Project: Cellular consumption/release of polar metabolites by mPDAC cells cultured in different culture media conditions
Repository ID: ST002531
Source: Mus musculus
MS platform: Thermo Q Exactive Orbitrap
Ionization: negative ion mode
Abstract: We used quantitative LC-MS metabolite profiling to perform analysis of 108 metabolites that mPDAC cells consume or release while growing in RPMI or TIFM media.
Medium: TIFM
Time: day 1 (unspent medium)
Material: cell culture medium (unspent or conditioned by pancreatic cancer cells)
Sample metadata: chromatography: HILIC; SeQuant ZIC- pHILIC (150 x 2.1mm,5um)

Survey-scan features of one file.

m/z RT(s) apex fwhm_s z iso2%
350.097 730 7.5e4 13 - -
137.942 730 6.6e4 15 - -
94.984 730 5.7e4 22 - -
332.862 730 4.6e4 25 - -
325.187 730 4.5e4 15 - -
474.178 730 3.8e4 12 - -
149.010 730 3.6e4 11 - -
337.901 730 3.2e4 17 - -
129.057 730 2.8e4 41 - -
127.012 730 2.7e4 58 - -
124.041 730 2.7e4 59 - -
192.913 730 2.5e4 56 - -
302.003 730 2.5e4 19 - -
252.886 731 1.6e5 53 - -
125.025 731 4.5e4 29 - -
188.094 731 4.4e4 17 - -
231.943 731 2.9e4 12 - -
132.869 731 2.4e4 46 - -
553.738 731 2.3e4 7 - -
467.145 731 2.1e4 7 - -
233.926 733 6.6e4 33 - -
270.105 733 2.9e4 10 - -
396.868 733 2.3e4 11 - -
255.884 733 2.1e4 40 - -
662.394 733 2.0e4 18 - -
116.929 734 1.1e5 42 - -
210.933 734 1.1e5 17 - -
414.880 734 6.0e4 19 - -
311.171 734 4.4e4 24 - -
313.934 734 3.9e4 29 - -
474.846 734 3.5e4 15 - -
335.905 734 2.8e4 23 - -
288.911 734 2.7e4 12 - -
236.923 734 2.6e4 6 - -
236.931 734 2.5e4 30 - -
489.071 734 2.3e4 12 - -
254.884 735 1.7e5 53 - -
330.864 735 3.5e4 38 - -
209.936 735 3.0e4 29 - -
297.975 735 2.9e4 15 - -
154.064 735 2.7e4 24 - -
328.928 735 2.1e4 34 - -
336.901 736 9.3e4 39 - -
298.120 736 6.6e4 15 - -
188.941 736 6.0e4 38 - -
286.914 736 4.4e4 16 - -
194.050 736 2.2e4 17 - -
174.956 737 2.1e5 34 - -
195.907 737 7.6e4 61 - -
94.994 737 5.2e4 19 - -
155.948 737 2.6e4 32 - -
637.971 739 3.3e4 7 - -
423.987 739 2.6e4 6 - -
275.938 739 2.6e4 38 - -
203.058 739 2.5e4 47 - -
205.037 740 5.5e4 17 - -
320.898 740 2.3e4 32 - -
122.026 740 2.3e4 64 - -
212.061 741 1.7e5 15 - -
496.899 741 9.9e4 13 1 23
166.984 741 4.6e4 12 - -
120.013 741 2.3e4 50 - -
199.971 742 7.8e4 16 - -
147.041 742 6.0e4 16 - -
478.888 742 3.8e4 13 - -
405.111 742 2.2e4 8 - -
226.944 743 2.1e5 15 - -
400.911 743 1.7e5 15 1 16
148.966 743 1.2e5 12 - -
156.938 743 8.6e4 16 - -
240.075 743 6.4e4 27 - -
324.929 743 5.7e4 15 - -
334.961 743 4.7e4 10 - -
169.987 743 3.9e4 13 - -
138.981 743 3.6e4 16 - -
116.036 743 2.7e4 19 - -
114.021 743 2.7e4 17 - -
367.454 743 2.4e4 11 - -
323.932 745 7.8e4 16 - -
306.069 745 3.5e4 10 - -
255.094 745 2.9e4 16 - -
731.111 745 2.8e4 13 - -
382.899 745 2.2e4 15 - -
156.945 745 2.0e4 35 - -
245.954 746 8.3e4 13 - -
166.970 746 6.1e4 12 - -
243.049 746 4.1e4 15 - -
634.136 746 3.2e4 11 - -
709.130 746 2.3e4 15 - -
423.939 746 2.2e4 33 - -
137.988 746 2.0e4 13 - -
272.885 747 1.0e5 58 - -
655.115 747 4.3e4 15 - -
630.215 747 3.3e4 12 - -
653.201 747 3.0e4 11 - -
334.981 747 2.4e4 10 - -
631.219 748 2.1e5 15 - -
353.152 748 7.7e4 15 - -
285.124 748 6.5e4 15 - -
94.994 748 5.7e4 8 - -
220.938 748 2.2e4 52 - -
105.039 748 2.0e4 19 - -
227.080 750 1.7e5 12 - -
633.134 750 1.2e5 13 - -
315.105 750 1.1e5 13 - -
80.917 750 5.4e4 50 - -
272.073 750 4.1e4 23 - -
189.042 750 3.1e4 23 - -
677.098 750 2.7e4 16 - -
288.013 750 2.2e4 11 - -
293.893 750 2.2e4 17 - -
865.161 750 2.1e4 21 - -
253.886 750 2.0e4 35 - -
352.112 751 1.0e5 11 - -
115.004 751 6.7e4 22 - -
90.995 751 5.3e4 13 - -
423.955 751 2.9e4 7 - -
87.046 751 2.4e4 15 - -
253.079 751 2.1e4 7 - -
262.955 752 1.2e5 13 - -
270.105 752 1.1e5 11 - -
277.966 752 4.3e4 53 - -
484.884 752 4.2e4 15 - -
298.916 752 4.1e4 40 - -
264.962 752 3.7e4 11 - -
290.959 752 2.5e4 12 - -
134.974 752 2.3e4 21 - -
235.956 753 1.5e5 33 - -
370.872 753 8.0e4 12 1 17
311.904 753 6.3e4 13 - -
288.952 753 5.6e4 16 - -
210.974 753 5.5e4 13 - -
234.923 753 4.1e4 13 - -
340.934 753 3.5e4 10 - -
74.025 753 2.0e4 17 - -
96.961 754 2.3e5 5 - -
154.949 754 2.1e5 35 - -
88.989 754 1.7e5 19 - -
292.894 754 8.6e4 12 - -
255.086 754 6.5e4 7 - -
247.059 754 5.4e4 9 - -
174.964 754 4.8e4 11 - -
312.902 754 3.9e4 21 - -
456.087 754 2.7e4 10 - -
366.930 754 2.7e4 16 - -
562.862 754 2.4e4 6 - -
288.911 754 2.2e4 10 - -
111.010 756 1.8e5 5 - -
200.988 756 8.0e4 30 - -
94.979 756 5.9e4 6 - -
158.011 756 5.1e4 47 - -
122.969 756 4.3e4 46 - -
140.920 756 2.8e4 42 - -
76.971 757 2.1e5 40 - -
406.906 757 9.6e4 33 1 -
216.983 757 8.8e4 8 - -
184.970 757 3.6e4 42 - -
116.961 757 2.2e4 5 - -
348.905 758 1.1e5 7 - -
272.924 758 7.6e4 7 - -
252.917 758 6.3e4 12 - -
271.927 758 5.4e4 7 - -
162.962 758 3.3e4 40 - -
174.939 759 1.1e5 10 - -
228.934 759 4.6e4 35 - -
442.966 759 4.4e4 5 - -
188.441 759 3.0e4 5 - -
199.955 759 2.6e4 10 - -
158.936 760 6.8e4 12 - -
159.494 760 6.3e4 12 - -
359.005 760 4.2e4 6 - -
216.911 762 1.6e5 10 - -
118.943 762 1.0e5 14 - -
98.957 762 5.6e4 13 - -
295.997 763 1.7e5 13 - -
138.972 763 8.6e4 35 - -
196.925 763 8.0e4 6 - -
191.090 763 5.3e4 7 - -
159.553 763 4.6e4 8 - -
271.351 763 3.7e4 6 - -
74.220 763 2.3e4 10 - -
378.994 764 1.1e5 8 - -
449.955 764 6.3e4 10 - -
167.035 764 6.0e4 5 - -
85.206 764 5.3e4 8 - -
98.819 764 5.0e4 5 - -
138.036 764 4.6e4 13 - -
73.602 764 2.7e4 19 - -
191.044 765 2.0e5 16 - -
450.952 765 1.7e5 14 - -
191.002 765 1.6e5 16 - -
112.013 765 1.3e5 17 - -
301.016 765 1.0e5 13 - -
94.994 765 7.5e4 14 - -
425.006 765 5.7e4 8 - -
271.320 765 5.5e4 16 - -
294.400 765 5.5e4 19 - -
155.000 765 5.4e4 19 - -
74.994 765 4.4e4 18 - -
105.986 765 3.5e4 13 - -
